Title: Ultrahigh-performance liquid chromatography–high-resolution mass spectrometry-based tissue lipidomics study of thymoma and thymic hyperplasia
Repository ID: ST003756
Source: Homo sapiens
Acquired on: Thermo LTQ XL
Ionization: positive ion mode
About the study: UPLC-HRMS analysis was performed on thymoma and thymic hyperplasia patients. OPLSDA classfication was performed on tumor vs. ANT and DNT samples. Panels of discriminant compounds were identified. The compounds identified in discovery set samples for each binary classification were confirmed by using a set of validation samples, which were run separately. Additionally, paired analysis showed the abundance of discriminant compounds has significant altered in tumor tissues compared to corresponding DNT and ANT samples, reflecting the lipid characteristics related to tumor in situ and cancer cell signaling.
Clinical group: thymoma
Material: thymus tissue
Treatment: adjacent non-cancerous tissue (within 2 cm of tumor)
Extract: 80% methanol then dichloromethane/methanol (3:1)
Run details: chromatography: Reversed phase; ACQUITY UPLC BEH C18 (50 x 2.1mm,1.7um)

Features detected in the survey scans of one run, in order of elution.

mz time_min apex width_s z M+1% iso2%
763.608 8.91 2.2e4 15 - - -
760.434 8.91 2.1e4 13 - - -
760.327 8.91 9.1e3 15 2 123 -
166.018 8.91 6.6e3 9 - - -
760.689 8.92 2.6e4 18 1 44 -
760.476 8.92 2.0e4 12 1 38 -
762.567 8.92 1.8e4 18 - - -
848.554 8.92 9.3e3 22 - - -
760.303 8.92 8.4e3 15 2 110 -
760.974 8.92 6.1e3 17 3 104 -
1142.277 8.92 5.7e3 23 - - -
734.608 8.94 5.2e4 6 - - -
760.698 8.94 2.3e4 18 1 45 21
762.618 8.94 1.7e4 14 - - -
760.880 8.94 1.1e4 12 - - -
760.869 8.94 9.8e3 18 - - -
760.942 8.94 9.2e3 12 - - -
192.798 8.94 5.8e3 12 - - -
783.568 8.95 1.9e4 22 - - -
764.608 8.95 1.3e4 8 - - -
760.985 8.95 7.9e3 11 - - -
760.909 8.95 7.6e3 7 3 69 -
761.002 8.95 7.0e3 8 - - -
186.976 8.95 6.8e3 12 - - -
315.320 8.95 6.2e3 14 - - -
761.172 8.95 5.3e3 6 - - -
761.626 8.97 5.2e4 21 1 27 -
190.148 8.97 3.1e4 19 - - -
564.533 8.97 2.2e4 16 1 34 -
198.731 8.97 1.6e4 11 - - -
760.826 8.97 1.4e4 10 - - -
190.399 8.97 1.4e4 21 - - -
794.918 8.97 1.3e4 7 - - -
760.352 8.97 1.1e4 17 2 105 -
760.315 8.97 1.0e4 18 - - -
190.274 8.97 8.4e3 13 - - -
241.419 8.97 6.4e3 9 - - -
760.267 8.97 6.2e3 12 - - -
196.933 8.97 6.2e3 6 - - -
820.572 8.97 5.7e3 8 - - -
798.539 8.97 5.7e3 24 - - -
196.851 8.98 2.8e4 3 - - -
810.695 8.98 2.1e4 17 1 56 -
198.733 8.98 1.9e4 22 - - -
810.468 8.98 1.6e4 16 1 53 -
760.338 8.98 1.5e4 14 3 203 -
760.895 8.98 1.3e4 16 - - -
760.845 8.98 1.2e4 20 - - -
429.185 8.98 1.1e4 10 - - -
760.224 8.98 1.1e4 5 - - -
760.287 8.98 9.7e3 9 2 120 -
760.955 8.98 9.5e3 9 2 98 -
760.920 8.98 8.5e3 9 2 133 -
763.026 8.98 7.9e3 19 - - -
811.721 8.98 7.8e3 14 - - -
761.804 8.98 7.5e3 7 - - -
761.381 8.98 6.8e3 10 - - -
760.655 9.00 4.7e4 21 1 44 -
782.565 9.00 4.1e4 23 - - -
760.502 9.00 3.3e4 17 1 51 26
283.741 9.00 2.3e4 27 - - -
760.448 9.00 2.3e4 19 1 41 -
761.503 9.00 2.2e4 10 1 30 -
810.510 9.00 2.2e4 17 1 50 -
876.550 9.00 1.6e4 23 1 43 -
810.447 9.00 1.4e4 14 3 84 -
796.065 9.00 7.3e3 8 - - -
760.295 9.00 6.2e3 6 - - -
761.089 9.00 6.1e3 7 3 184 -
820.616 9.00 5.6e3 18 - - -
760.639 9.01 6.2e4 14 1 44 10
760.526 9.01 5.2e4 18 1 48 13
764.593 9.01 3.1e4 15 1 16 -
761.541 9.01 2.9e4 15 - - -
760.493 9.01 2.8e4 16 1 64 -
196.854 9.01 2.7e4 7 - - -
811.538 9.01 2.0e4 14 - - -
196.251 9.01 1.1e4 14 - - -
760.834 9.01 1.0e4 14 - - -
760.358 9.01 9.7e3 11 - - -
761.205 9.01 7.9e3 5 - - -
797.084 9.01 7.6e3 11 - - -
760.256 9.01 7.2e3 5 - - -
810.328 9.01 6.9e3 8 - - -
821.074 9.01 6.9e3 13 - - -
761.111 9.01 5.7e3 11 - - -
810.342 9.01 5.1e3 14 - - -
190.650 9.01 5.0e3 16 - - -
811.578 9.03 6.2e4 16 - - -
760.631 9.03 5.4e4 15 1 49 11
734.542 9.03 5.0e4 10 - - -
202.652 9.03 2.3e4 16 - - -
760.423 9.03 1.8e4 13 2 50 -
760.379 9.03 1.3e4 7 - - -
202.903 9.03 1.2e4 16 - - -
810.352 9.03 9.1e3 11 - - -
839.621 9.03 9.0e3 15 - - -
811.781 9.03 6.6e3 12 - - -
785.642 9.03 5.1e3 16 - - -
760.477 9.04 2.6e4 5 1 48 -
